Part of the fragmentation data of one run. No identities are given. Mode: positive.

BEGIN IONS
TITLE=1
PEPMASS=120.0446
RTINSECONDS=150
52.9517 7
60.9583 9
78.9976 51
97.0078 91
102.0916 100
120.0443 14
END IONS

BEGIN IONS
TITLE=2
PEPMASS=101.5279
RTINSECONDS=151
56.9655 100
70.0131 17
79.0183 54
88.0235 18
END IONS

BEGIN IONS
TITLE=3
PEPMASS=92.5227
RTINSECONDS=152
60.9583 100
81.0146 13
90.0200 11
END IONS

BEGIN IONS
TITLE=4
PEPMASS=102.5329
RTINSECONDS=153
56.9655 100
70.0131 12
79.0184 44
88.0235 20
END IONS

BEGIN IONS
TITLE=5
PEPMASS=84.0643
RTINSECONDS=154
56.0502 100
60.9585 17
72.0283 6
END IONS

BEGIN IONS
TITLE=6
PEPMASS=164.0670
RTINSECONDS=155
80.9455 4
82.0143 12
84.9602 12
100.0246 100
116.9666 14
117.9663 18
118.0350 24
123.0402 6
139.9818 7
140.9820 27
141.0248 69
164.0701 5
END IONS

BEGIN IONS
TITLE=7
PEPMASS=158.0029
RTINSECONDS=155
56.9655 4
78.9975 22
97.0079 67
106.9922 55
125.0025 100
130.0080 6
148.0183 5
END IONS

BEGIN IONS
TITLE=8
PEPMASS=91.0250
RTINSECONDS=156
56.9655 100
70.0131 6
79.0183 12
88.0235 10
END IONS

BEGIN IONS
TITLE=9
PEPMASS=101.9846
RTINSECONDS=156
56.9655 100
70.0131 12
79.0184 50
88.0235 25
END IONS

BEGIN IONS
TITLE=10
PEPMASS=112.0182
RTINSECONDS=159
56.9655 31
61.0402 14
68.0081 22
70.9423 11
77.0133 58
86.0185 24
89.0023 100
98.0076 55
END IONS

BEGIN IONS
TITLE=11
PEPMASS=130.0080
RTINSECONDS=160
74.0241 4
78.9975 18
84.0448 9
88.9530 26
97.0079 100
106.9634 6
120.0236 29
130.0078 4
END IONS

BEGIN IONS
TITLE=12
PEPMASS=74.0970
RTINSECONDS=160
56.0502 52
57.0342 20
74.0969 100
END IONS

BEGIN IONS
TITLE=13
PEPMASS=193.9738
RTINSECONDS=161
58.0658 25
107.0493 19
135.0440 100
END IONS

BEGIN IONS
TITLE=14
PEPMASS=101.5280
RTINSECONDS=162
56.9655 100
70.0131 16
79.0183 52
88.0235 17
END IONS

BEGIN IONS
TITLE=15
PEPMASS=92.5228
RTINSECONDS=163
60.5018 7
60.9583 100
69.5070 15
71.1770 13
78.5120 8
81.0148 9
90.0201 6
END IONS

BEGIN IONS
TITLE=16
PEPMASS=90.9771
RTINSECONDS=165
56.9655 100
79.0184 15
88.0234 8
END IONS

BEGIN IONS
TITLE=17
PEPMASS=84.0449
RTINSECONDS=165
56.0502 21
60.9583 5
72.0285 4
84.0448 100
END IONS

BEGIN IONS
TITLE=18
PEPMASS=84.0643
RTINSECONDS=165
56.0502 100
60.9583 12
72.0283 4
END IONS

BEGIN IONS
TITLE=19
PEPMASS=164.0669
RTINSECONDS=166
56.9656 4
82.0143 15
84.9602 6
100.0247 100
102.0918 4
116.9665 6
117.9663 15
118.0349 27
123.0409 6
139.9815 6
140.9818 29
141.0247 66
END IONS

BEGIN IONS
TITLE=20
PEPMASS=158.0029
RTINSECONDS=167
78.9975 23
97.0079 71
106.9922 58
125.0026 100
130.0079 5
148.0182 6
END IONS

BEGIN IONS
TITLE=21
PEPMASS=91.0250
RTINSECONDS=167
56.9655 100
79.0183 19
88.0236 4
END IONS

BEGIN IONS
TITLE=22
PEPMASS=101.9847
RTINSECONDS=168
56.9655 100
70.0131 12
79.0184 55
88.0235 26
END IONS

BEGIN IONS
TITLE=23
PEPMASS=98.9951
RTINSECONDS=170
56.9655 100
71.0498 13
72.0448 4
81.0452 4
87.0045 59
88.0047 6
96.0094 5
END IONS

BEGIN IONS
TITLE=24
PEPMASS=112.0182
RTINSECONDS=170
56.9655 29
61.0403 11
68.0081 23
70.9424 9
71.0106 6
77.0133 67
84.0812 7
86.0185 24
89.0023 100
98.0076 53
END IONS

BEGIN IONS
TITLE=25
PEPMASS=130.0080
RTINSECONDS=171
60.9871 4
74.0242 5
78.9975 19
84.0448 11
88.9530 27
97.0079 100
106.9634 4
120.0237 30
130.0078 4
END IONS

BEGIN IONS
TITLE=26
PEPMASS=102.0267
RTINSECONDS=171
56.9655 100
70.0131 13
79.0184 50
88.0235 23
END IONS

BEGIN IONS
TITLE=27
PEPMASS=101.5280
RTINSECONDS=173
56.9655 100
70.0131 18
79.0183 56
88.0235 17
END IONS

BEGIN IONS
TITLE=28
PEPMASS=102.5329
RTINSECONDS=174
56.9655 100
70.0131 10
79.0184 39
88.0235 19
END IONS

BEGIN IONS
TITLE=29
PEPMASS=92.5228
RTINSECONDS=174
60.9584 100
81.0147 27
86.0900 6
90.0202 7
END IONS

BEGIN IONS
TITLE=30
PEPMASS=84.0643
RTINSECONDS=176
56.0502 100
END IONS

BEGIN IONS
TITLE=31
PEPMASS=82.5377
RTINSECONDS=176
55.0550 30
56.0503 5
56.9655 71
58.9616 7
71.0297 100
80.0350 16
END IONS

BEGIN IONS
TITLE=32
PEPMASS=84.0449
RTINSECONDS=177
56.0502 21
60.9583 3
84.0449 100
END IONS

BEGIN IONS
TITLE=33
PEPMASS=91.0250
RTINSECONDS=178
56.9655 100
67.5105 18
70.4262 6
70.4305 14
76.5154 6
79.0185 15
END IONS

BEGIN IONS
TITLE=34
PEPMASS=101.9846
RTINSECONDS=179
56.9655 100
70.0131 11
79.0184 46
88.0235 22
END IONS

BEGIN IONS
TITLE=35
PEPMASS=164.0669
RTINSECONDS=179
56.9654 10
81.9454 5
82.0142 20
100.0247 100
105.0702 11
116.9662 4
117.9664 15
118.0347 19
118.0651 5
123.0403 9
140.9818 20
141.0247 50
END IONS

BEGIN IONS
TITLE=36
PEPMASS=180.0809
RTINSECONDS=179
56.9655 86
97.9916 23
116.0020 14
156.9740 10
174.9848 76
180.0806 100
END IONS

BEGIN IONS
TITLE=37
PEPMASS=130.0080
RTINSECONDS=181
60.9872 4
74.0242 4
78.9976 18
84.0449 12
88.9530 26
97.0079 100
106.9635 5
120.0237 29
END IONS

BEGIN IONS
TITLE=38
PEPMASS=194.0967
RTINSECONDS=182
58.0658 26
107.0494 18
135.0440 100
194.0965 84
END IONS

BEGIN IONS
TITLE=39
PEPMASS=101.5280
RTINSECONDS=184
56.9655 100
70.0131 17
79.0183 53
88.0235 17
END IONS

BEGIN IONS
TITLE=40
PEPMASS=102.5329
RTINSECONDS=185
56.9655 100
70.0132 10
79.0184 43
88.0235 22
END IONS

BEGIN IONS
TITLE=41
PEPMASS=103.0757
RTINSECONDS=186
56.9655 100
58.9615 16
68.0122 6
70.0132 5
71.0496 4
79.0184 22
80.0163 6
88.0235 9
89.0216 4
103.0758 7
END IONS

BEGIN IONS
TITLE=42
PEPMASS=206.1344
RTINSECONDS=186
56.9655 5
84.9601 7
88.0219 5
108.9737 3
116.0528 14
128.1068 3
141.9780 4
178.1199 4
179.1239 45
182.9559 29
191.9419 4
200.9662 16
206.1344 100
END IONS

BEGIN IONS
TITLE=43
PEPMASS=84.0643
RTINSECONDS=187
56.0502 100
60.9584 5
END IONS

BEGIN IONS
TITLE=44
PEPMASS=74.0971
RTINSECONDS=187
56.0502 42
57.0342 14
74.0970 100
END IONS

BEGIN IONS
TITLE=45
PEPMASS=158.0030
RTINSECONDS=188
56.9655 4
78.9975 24
97.0079 69
106.9922 59
120.0236 5
125.0026 100
130.0079 7
148.0185 7
END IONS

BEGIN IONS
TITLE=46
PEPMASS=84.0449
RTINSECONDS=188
56.0502 22
57.0707 1
60.9584 2
84.0449 100
END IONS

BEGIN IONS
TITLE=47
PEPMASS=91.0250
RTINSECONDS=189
56.9655 100
79.0182 4
88.0238 4
END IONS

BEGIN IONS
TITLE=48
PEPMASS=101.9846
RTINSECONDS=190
56.9655 100
70.0131 15
79.0184 49
88.0235 23
END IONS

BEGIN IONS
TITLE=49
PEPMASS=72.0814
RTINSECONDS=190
55.0550 39
57.0579 12
72.0813 100
END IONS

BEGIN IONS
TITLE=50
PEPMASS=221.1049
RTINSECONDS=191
90.9770 35
156.9740 12
174.9847 100
179.9898 6
198.0008 40
END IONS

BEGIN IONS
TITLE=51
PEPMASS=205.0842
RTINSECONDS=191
178.1201 100
205.0841 81
END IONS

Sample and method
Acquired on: Q Exactive Plus
Material: backyard soil
Extract: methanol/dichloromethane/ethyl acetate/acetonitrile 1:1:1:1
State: FL
Setting: city: Saint Petersburg
Method: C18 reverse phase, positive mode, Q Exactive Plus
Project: Universtiy of Oklahoma USA soils 2019
